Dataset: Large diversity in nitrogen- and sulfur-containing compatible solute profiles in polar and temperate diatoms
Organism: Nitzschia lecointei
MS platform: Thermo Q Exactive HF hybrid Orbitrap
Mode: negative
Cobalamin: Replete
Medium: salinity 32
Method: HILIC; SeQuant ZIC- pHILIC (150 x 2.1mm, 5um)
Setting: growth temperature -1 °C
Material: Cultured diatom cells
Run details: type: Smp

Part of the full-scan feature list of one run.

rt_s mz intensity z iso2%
133 206.163 1.0e5 - -
135 238.128 1.2e5 - -
136 138.019 2.4e5 - -
136 637.263 1.4e5 - -
137 65.013 4.4e5 - -
137 61.027 3.4e5 - -
137 61.036 3.0e5 - -
137 68.013 1.8e5 - -
137 60.974 1.7e5 - -
137 187.133 1.4e5 - -
137 99.019 1.4e5 - -
138 227.456 2.2e5 - -
138 169.008 1.9e5 - -
138 72.008 1.1e5 - -
139 131.070 4.0e5 - -
140 318.102 6.7e5 - -
141 115.039 2.3e5 - -
141 383.208 1.7e5 - -
142 135.044 3.2e5 - -
142 60.979 2.5e5 - -
142 167.057 1.3e5 - -
143 61.017 6.3e5 - -
144 60.869 5.1e5 - -
144 61.115 5.1e5 - -
144 93.033 3.8e5 - -
144 214.080 2.2e5 - -
144 134.035 2.2e5 - -
144 157.086 2.0e5 - -
144 114.019 1.4e5 - -
144 84.008 1.4e5 - -
144 305.140 1.1e5 - -
145 349.202 3.3e5 - -
145 96.008 1.8e5 - -
145 99.019 1.2e5 - -
145 283.637 8.9e4 - -
146 130.040 3.5e5 - -
146 183.102 3.0e5 - -
146 155.071 1.8e5 - -
146 336.327 7.8e4 - -
146 111.044 7.1e4 - -
147 61.017 5.4e5 - -
147 63.999 1.6e5 - -
147 100.039 1.3e5 - -
148 82.040 6.3e5 - -
148 65.013 5.8e5 - -
148 120.056 4.8e5 - -
148 92.024 4.3e5 - -
148 145.051 3.8e5 - -
148 105.045 3.7e5 - -
148 123.055 3.4e5 - -
148 68.013 3.3e5 - -
148 148.051 3.0e5 - -
148 136.051 2.7e5 - -
148 186.078 2.4e5 - -
148 95.024 2.3e5 - -
148 122.035 2.0e5 - -
148 110.035 1.9e5 - -
148 138.066 1.8e5 - -
148 111.055 1.8e5 - -
148 173.082 1.7e5 - -
148 144.056 1.5e5 - -
149 73.028 2.0e5 - -
149 211.097 2.0e5 - -
149 156.996 1.2e5 - -
149 111.019 9.0e4 - -
149 281.249 8.6e4 - -
149 325.185 1.5e5 - -
149 151.039 1.3e5 - -
149 157.012 7.2e4 - -
150 193.086 4.9e5 - -
150 163.062 2.8e5 - -
150 132.048 2.6e5 - -
151 173.118 5.3e5 - -
151 149.096 2.7e5 - -
151 180.015 2.0e5 - -
152 215.129 1.4e5 - -
152 185.082 1.3e5 - -
153 307.155 2.9e5 - -
154 61.027 2.0e5 - -
154 515.250 1.3e5 - -
154 227.201 1.3e5 - -
155 135.944 3.8e5 - -
155 227.140 1.3e5 - -
155 129.055 8.6e4 - -
156 121.051 3.8e5 - -
156 130.040 3.7e5 - -
156 133.051 3.7e5 - -
156 171.067 3.0e5 - -
156 157.051 2.7e5 - -
156 153.073 1.9e5 - -
157 214.079 2.4e5 - -
158 237.124 6.7e5 - -
159 61.001 5.1e5 - -
159 140.010 3.6e5 - -
159 61.005 2.5e5 - -
160 312.171 3.8e5 - -
160 61.005 1.8e5 - -
160 60.978 1.7e5 - -
160 141.055 1.5e5 - -
160 125.060 1.1e5 - -
160 109.040 7.2e5 - -
160 215.049 4.1e5 - -
160 93.000 2.4e5 - -
160 227.451 2.2e5 - -
160 313.176 1.9e5 - -
160 150.066 1.9e5 - -
160 110.035 1.5e5 - -
160 146.071 9.4e4 - -
161 159.102 5.6e5 - -
161 92.021 4.2e5 - -
161 143.070 3.5e5 - -
161 307.155 3.3e5 - -
161 199.097 2.5e5 - -
161 187.097 2.5e5 - -
161 163.076 1.9e5 - -
161 185.082 1.9e5 - -
161 381.192 1.9e5 - -
161 101.023 1.3e5 - -
161 88.003 9.4e4 - -
162 323.150 6.4e5 - -
162 229.144 4.3e5 - -
162 145.086 2.1e5 - -
162 117.055 2.1e5 - -
163 137.035 3.7e5 - -
163 120.056 3.6e5 - -
163 122.024 3.2e5 - -
163 71.013 1.7e5 - -
163 72.008 1.4e5 - -
164 61.027 3.2e5 - -
164 60.979 2.5e5 - -
164 165.019 1.7e5 - -
165 168.059 4.0e5 - -
166 74.993 1.8e5 - -
167 60.957 2.9e5 - -
167 63.999 1.4e5 - -
167 169.097 1.3e5 - -
168 99.925 1.0e5 - -
169 68.013 2.2e5 - -
169 110.035 1.4e5 - -
170 89.023 1.5e5 - -
171 114.935 6.1e5 - -
171 60.869 5.1e5 - -
171 61.115 5.1e5 - -
171 164.035 2.0e5 - -
173 60.980 2.1e5 - -
175 61.036 2.9e5 - -
175 339.904 2.3e5 - -
175 227.447 1.9e5 - -
176 114.935 5.4e5 - -
177 337.906 4.5e5 - -
177 60.957 2.7e5 - -
179 118.040 1.9e5 - -
179 148.051 1.4e5 - -
179 171.102 1.2e5 - -
180 163.062 1.3e5 - -
181 114.055 9.3e4 - -
183 61.016 5.0e5 - -
184 75.008 4.4e5 - -
184 123.849 8.5e4 - -
186 65.013 6.5e5 - -
186 82.029 5.1e5 - -
186 68.013 4.6e5 - -
186 136.051 4.0e5 - -
186 81.045 3.9e5 - -
186 111.055 3.3e5 - -
186 150.066 2.9e5 - -
186 95.024 2.5e5 - -
186 186.078 2.3e5 - -
186 99.019 2.1e5 - -
186 100.039 1.6e5 - -
186 239.140 1.5e5 - -
186 167.057 1.5e5 - -
186 129.055 7.7e4 - -
188 61.003 3.2e5 - -
189 227.449 1.9e5 - -
189 167.931 1.5e5 - -
190 84.950 4.7e5 - -
190 146.024 1.5e5 - -
191 114.935 5.6e5 - -
191 172.957 1.5e5 - -
192 61.027 2.8e5 - -
192 110.975 1.4e5 - -
192 129.091 9.1e4 - -
193 60.978 2.2e5 - -
196 61.016 5.8e5 - -
198 61.027 2.6e5 - -
199 132.056 7.1e5 - -
199 120.056 4.8e5 - -
199 105.045 4.3e5 - -
199 121.051 3.6e5 - -
199 130.040 3.1e5 - -
199 72.008 1.5e5 - -
199 61.009 1.3e5 - -
201 114.935 6.4e5 - -
202 61.036 2.5e5 - -
204 227.201 1.6e5 - -
205 82.040 6.3e5 - -
205 61.005 2.1e5 - -
205 88.003 1.4e5 - -
206 61.017 5.5e5 - -
